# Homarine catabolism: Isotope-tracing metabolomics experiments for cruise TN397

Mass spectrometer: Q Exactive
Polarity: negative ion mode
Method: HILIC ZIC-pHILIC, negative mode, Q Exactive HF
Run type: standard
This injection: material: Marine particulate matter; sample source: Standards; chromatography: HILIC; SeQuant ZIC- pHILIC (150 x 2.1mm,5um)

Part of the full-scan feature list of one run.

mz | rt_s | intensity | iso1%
182.0468 | 63 | 7.1e4 | -
151.0699 | 63 | 5.1e4 | -
97.0509 | 63 | 4.7e4 | -
187.0985 | 63 | 4.4e4 | -
141.0661 | 64 | 6.2e4 | -
135.0192 | 64 | 5.4e4 | -
64.0054 | 64 | 4.8e4 | -
148.0702 | 65 | 5.3e4 | -
61.0430 | 65 | 5.1e4 | -
128.0092 | 66 | 5.3e4 | -
96.0193 | 67 | 7.7e4 | -
158.0717 | 68 | 1.3e5 | -
126.0300 | 68 | 6.8e4 | -
126.0663 | 68 | 5.7e4 | -
226.0735 | 68 | 4.7e4 | -
220.0836 | 69 | 4.6e4 | -
61.0271 | 70 | 8.4e4 | -
255.1002 | 70 | 5.9e4 | -
252.1007 | 70 | 5.7e4 | -
160.0702 | 70 | 5.6e4 | -
134.0463 | 70 | 4.9e4 | -
108.0445 | 71 | 6.1e4 | -
157.0116 | 71 | 5.3e4 | -
226.1097 | 71 | 4.5e4 | -
203.0935 | 72 | 1.1e5 | -
61.0102 | 72 | 5.5e4 | -
238.1279 | 72 | 4.9e4 | -
112.0142 | 72 | 4.8e4 | -
112.9847 | 72 | 3.9e4 | -
311.1689 | 72 | 3.9e4 | -
119.0435 | 74 | 5.6e4 | -
182.0467 | 74 | 5.2e4 | -
172.0511 | 74 | 4.6e4 | -
106.0608 | 74 | 4.2e4 | -
214.1096 | 74 | 4.0e4 | -
169.0514 | 75 | 9.4e4 | -
132.0194 | 75 | 8.0e4 | -
152.0823 | 75 | 6.6e4 | -
165.0410 | 75 | 5.8e4 | -
205.0729 | 75 | 5.8e4 | -
112.0588 | 75 | 5.1e4 | -
135.0385 | 75 | 4.7e4 | -
171.1385 | 75 | 4.6e4 | -
84.0273 | 76 | 1.4e5 | -
68.0243 | 76 | 1.1e5 | -
213.0737 | 76 | 7.9e4 | -
158.0547 | 76 | 7.3e4 | -
187.0985 | 76 | 5.0e4 | -
239.1128 | 76 | 3.8e4 | -
71.0127 | 76 | 7.7e4 | -
123.0302 | 76 | 6.0e4 | -
110.0369 | 76 | 5.6e4 | -
114.0551 | 76 | 5.5e4 | -
122.0544 | 76 | 5.5e4 | -
192.0887 | 76 | 4.7e4 | -
117.0911 | 76 | 4.2e4 | -
123.5722 | 76 | 4.1e4 | -
177.0412 | 76 | 3.8e4 | -
109.0509 | 77 | 1.3e5 | -
78.9178 | 77 | 4.7e4 | -
227.1509 | 77 | 4.3e4 | -
164.0652 | 78 | 5.4e4 | -
239.0676 | 79 | 1.1e5 | -
148.0702 | 80 | 5.5e4 | -
215.1048 | 80 | 5.5e4 | -
125.0542 | 80 | 4.8e4 | -
293.1765 | 80 | 4.6e4 | -
147.0749 | 81 | 5.2e4 | -
116.9334 | 81 | 4.9e4 | -
214.0806 | 83 | 7.5e4 | -
239.1401 | 83 | 6.9e4 | -
61.0269 | 84 | 9.2e4 | -
61.0034 | 85 | 1.3e5 | -
237.0895 | 85 | 7.7e4 | -
115.0139 | 85 | 7.0e4 | -
132.0388 | 85 | 6.7e4 | -
223.0737 | 85 | 6.4e4 | -
97.0509 | 85 | 4.7e4 | -
215.0938 | 85 | 4.6e4 | -
119.0605 | 86 | 2.5e5 | -
113.0346 | 86 | 2.2e5 | -
190.0730 | 86 | 1.8e5 | -
213.0892 | 86 | 1.8e5 | -
210.0784 | 86 | 1.5e5 | -
176.0824 | 86 | 1.1e5 | -
199.0735 | 86 | 1.0e5 | -
201.0891 | 86 | 9.1e4 | -
61.0047 | 86 | 8.5e4 | -
200.0575 | 86 | 7.7e4 | -
239.0599 | 86 | 6.8e4 | -
61.0366 | 86 | 6.1e4 | -
80.0107 | 86 | 6.0e4 | -
173.0575 | 86 | 5.7e4 | -
231.1002 | 86 | 4.4e4 | -
123.0303 | 86 | 7.3e4 | -
252.1006 | 86 | 6.4e4 | -
82.0481 | 86 | 5.9e4 | -
61.0097 | 87 | 6.1e4 | -
100.9982 | 87 | 4.1e4 | -
158.0465 | 88 | 2.3e5 | -
